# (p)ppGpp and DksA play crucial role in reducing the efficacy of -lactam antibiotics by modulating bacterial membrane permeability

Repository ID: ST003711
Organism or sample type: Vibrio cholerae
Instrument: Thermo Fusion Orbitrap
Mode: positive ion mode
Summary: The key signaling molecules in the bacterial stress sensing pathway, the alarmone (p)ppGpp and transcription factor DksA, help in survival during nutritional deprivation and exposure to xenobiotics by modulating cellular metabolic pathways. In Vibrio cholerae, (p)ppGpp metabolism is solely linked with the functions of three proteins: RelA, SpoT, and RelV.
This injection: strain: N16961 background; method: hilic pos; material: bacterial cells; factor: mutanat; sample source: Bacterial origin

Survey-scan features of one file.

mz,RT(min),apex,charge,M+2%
122.9246,5.62,1.8e4,-,-
182.0318,5.62,1.6e4,-,-
162.1125,5.62,1.4e4,-,-
256.9824,5.62,1.2e4,-,-
330.9151,5.62,1.1e4,-,-
246.0973,5.62,1.1e4,-,-
384.1533,5.62,9.1e3,-,-
320.2877,5.62,8.5e3,-,-
220.1544,5.62,7.2e3,-,-
380.9281,5.62,6.6e3,-,-
324.9677,5.62,6.1e3,-,-
125.1074,5.62,6.1e3,-,-
678.4003,5.62,6.0e3,-,-
293.1748,5.62,5.8e3,-,-
117.1135,5.62,5.0e3,-,-
99.0918,5.65,5.1e4,-,-
70.0653,5.65,4.8e4,-,-
285.0136,5.65,3.7e4,-,-
191.9824,5.65,2.3e4,-,-
142.0350,5.65,2.0e4,-,-
199.1917,5.65,1.6e4,-,-
134.1177,5.65,1.5e4,-,-
174.1489,5.65,1.5e4,-,-
130.0863,5.65,1.3e4,-,-
176.0085,5.65,1.2e4,-,-
216.2264,5.65,1.2e4,-,-
184.0455,5.65,1.1e4,-,-
269.0397,5.65,9.8e3,-,-
241.0085,5.65,8.1e3,-,-
213.9345,5.65,8.0e3,-,-
388.8737,5.65,7.1e3,-,-
314.9412,5.65,6.9e3,-,-
142.0863,5.65,6.5e3,-,-
398.8995,5.65,6.4e3,-,-
296.9276,5.65,5.8e3,-,-
404.8477,5.65,5.3e3,-,-
263.2493,5.65,5.3e3,-,-
89.1075,5.65,5.2e3,-,-
227.1754,5.68,2.8e4,-,-
344.2657,5.68,2.6e4,1,-
204.1595,5.68,1.7e4,-,-
262.9719,5.68,1.7e4,-,-
374.8604,5.68,1.1e4,-,-
246.9979,5.68,9.6e3,-,-
329.1643,5.68,8.4e3,-,-
270.8849,5.68,8.2e3,-,-
316.1868,5.68,7.4e3,-,-
100.0758,5.68,7.0e3,-,-
127.0503,5.68,6.6e3,-,-
172.9079,5.68,6.5e3,-,-
460.2393,5.68,6.3e3,-,-
406.8452,5.68,5.9e3,-,-
537.1656,5.68,5.6e3,-,-
217.1071,5.68,5.0e3,-,-
315.2122,5.68,5.0e3,-,-
200.9967,5.68,4.4e3,-,-
228.1706,5.71,4.2e4,-,-
340.2595,5.71,3.1e4,-,-
310.2602,5.71,1.8e4,-,-
222.9406,5.71,1.4e4,-,-
124.0244,5.71,1.4e4,-,-
227.2230,5.71,1.3e4,-,-
166.0517,5.71,1.2e4,-,-
262.2013,5.71,1.1e4,-,-
301.1330,5.71,1.0e4,-,-
921.5076,5.71,9.3e3,-,-
300.2017,5.71,7.9e3,-,-
112.9785,5.71,7.7e3,-,-
143.9948,5.71,7.6e3,-,-
284.9539,5.71,7.3e3,-,-
99.1169,5.71,6.2e3,-,-
185.0214,5.71,5.8e3,-,-
206.9667,5.71,5.7e3,-,-
254.9304,5.71,5.7e3,-,-
177.0071,5.71,5.5e3,-,-
292.8864,5.71,4.7e3,-,-
123.0918,5.71,4.7e3,-,-
392.9065,5.71,4.7e3,-,-
204.9276,5.71,4.5e3,-,-
146.1652,5.74,1.9e4,-,-
453.3436,5.74,1.8e4,-,-
178.8734,5.74,1.4e4,-,-
253.2023,5.74,1.4e4,-,-
175.1077,5.74,1.3e4,-,-
356.2545,5.74,1.2e4,-,-
215.1754,5.74,1.1e4,-,-
154.0050,5.74,1.1e4,-,-
196.0483,5.74,8.3e3,-,-
220.9015,5.74,7.9e3,-,-
316.9204,5.74,7.5e3,-,-
334.8291,5.74,7.2e3,-,-
202.9693,5.74,7.0e3,-,-
129.1387,5.74,6.8e3,-,-
357.2402,5.74,5.9e3,-,-
318.7247,5.74,5.9e3,-,-
221.1384,5.74,5.8e3,-,-
254.9110,5.74,5.1e3,-,-
320.7732,5.74,4.3e3,-,-
263.0697,5.77,4.4e4,-,-
196.9524,5.77,3.7e4,-,-
294.9294,5.77,3.1e4,-,-
206.0482,5.77,1.9e4,-,-
213.2074,5.77,1.8e4,-,-
236.9153,5.77,1.7e4,-,-
300.9279,5.77,1.2e4,-,-
566.4277,5.77,1.2e4,-,-
476.1876,5.77,1.0e4,-,-
242.7948,5.77,9.9e3,-,-
469.3386,5.77,9.7e3,-,-
338.9815,5.77,8.7e3,-,-
178.0355,5.77,8.6e3,-,-
246.8405,5.77,8.6e3,-,-
302.7506,5.77,8.2e3,-,-
244.7921,5.77,7.4e3,-,-
169.0374,5.77,6.3e3,-,-
197.9606,5.77,5.0e3,-,-
384.6965,5.77,4.9e3,-,-
200.0917,5.80,3.7e4,-,-
120.1020,5.80,2.1e4,-,-
98.9755,5.80,1.8e4,-,-
314.9880,5.80,1.5e4,-,-
199.0390,5.80,1.3e4,-,-
278.9519,5.80,1.1e4,-,-
332.8943,5.80,8.4e3,-,-
217.1183,5.80,7.9e3,-,-
168.8622,5.80,7.0e3,-,-
388.9206,5.80,6.2e3,-,-
344.8176,5.80,5.1e3,-,-
218.9433,5.83,5.2e4,-,-
120.9663,5.83,2.9e4,-,-
414.2154,5.83,2.5e4,-,-
96.9219,5.83,2.4e4,-,-
229.1547,5.83,2.4e4,-,-
278.9555,5.83,1.1e4,-,-
79.9898,5.83,7.5e3,-,-
264.1806,5.83,7.3e3,-,-
435.3162,5.83,6.9e3,-,-
299.0140,5.83,6.8e3,-,-
296.0295,5.83,6.7e3,-,-
158.0964,5.83,6.3e3,-,-
268.8314,5.83,5.6e3,-,-
289.2374,5.83,5.5e3,-,-
174.1601,5.86,6.0e4,1,-
147.0765,5.86,5.5e4,-,-
236.1493,5.86,4.9e4,-,-
534.2772,5.86,3.5e4,-,-
209.1285,5.86,3.4e4,-,-
141.1135,5.86,3.0e4,-,-
274.1052,5.86,1.5e4,-,-
104.9924,5.86,1.3e4,-,-
362.1921,5.86,1.1e4,-,-
220.9414,5.86,8.3e3,-,-
243.1340,5.86,7.6e3,-,-
226.8208,5.86,7.2e3,-,-
316.7274,5.86,7.1e3,-,-
400.6705,5.86,6.5e3,-,-
228.8180,5.86,5.6e3,-,-
329.1725,5.86,5.6e3,-,-
274.2460,5.86,5.4e3,-,-
474.2683,5.86,5.3e3,-,-
351.3300,5.86,4.9e3,-,-
311.2635,5.86,4.4e3,-,-
376.6836,5.86,4.4e3,-,-
158.9965,5.86,4.3e3,-,-
207.0975,5.89,3.6e4,-,-
160.9014,5.89,3.0e4,-,-
78.9558,5.89,9.1e3,-,-
200.1838,5.89,4.4e3,-,-
259.0925,5.92,6.5e4,-,-
176.8753,5.92,5.6e4,-,-
335.0042,5.92,4.8e4,-,-
223.1190,5.92,3.7e4,-,-
251.9671,5.92,2.6e4,-,-
275.1602,5.92,2.1e4,-,-
542.0685,5.92,1.8e4,-,-
332.1817,5.92,1.0e4,-,-
199.2056,5.92,5.8e3,-,-
161.0921,5.95,4.9e4,-,-
139.0979,5.95,4.5e4,-,-
235.1441,5.95,2.4e4,-,-
348.1766,5.95,1.8e4,-,-
352.2708,5.95,1.5e4,-,-
191.1026,5.95,1.4e4,-,-
269.1496,5.95,1.2e4,-,-
252.1078,5.95,1.0e4,-,-
304.1504,5.95,7.3e3,-,-
85.0762,5.95,6.5e3,-,-
375.1877,5.95,5.2e3,-,-
241.1547,5.95,4.8e3,-,-
162.8995,5.95,4.8e3,-,-
246.1813,5.98,5.2e4,-,-
359.0072,5.98,4.7e4,-,-
768.1225,5.98,4.6e4,-,-
302.2439,5.98,4.3e4,-,-
392.9676,5.98,4.2e4,-,-
94.9297,5.98,3.8e4,-,-
318.1661,5.98,3.1e4,-,-
394.9645,5.98,2.7e4,-,-
390.9882,5.98,2.4e4,-,-
299.1004,5.98,2.3e4,-,-
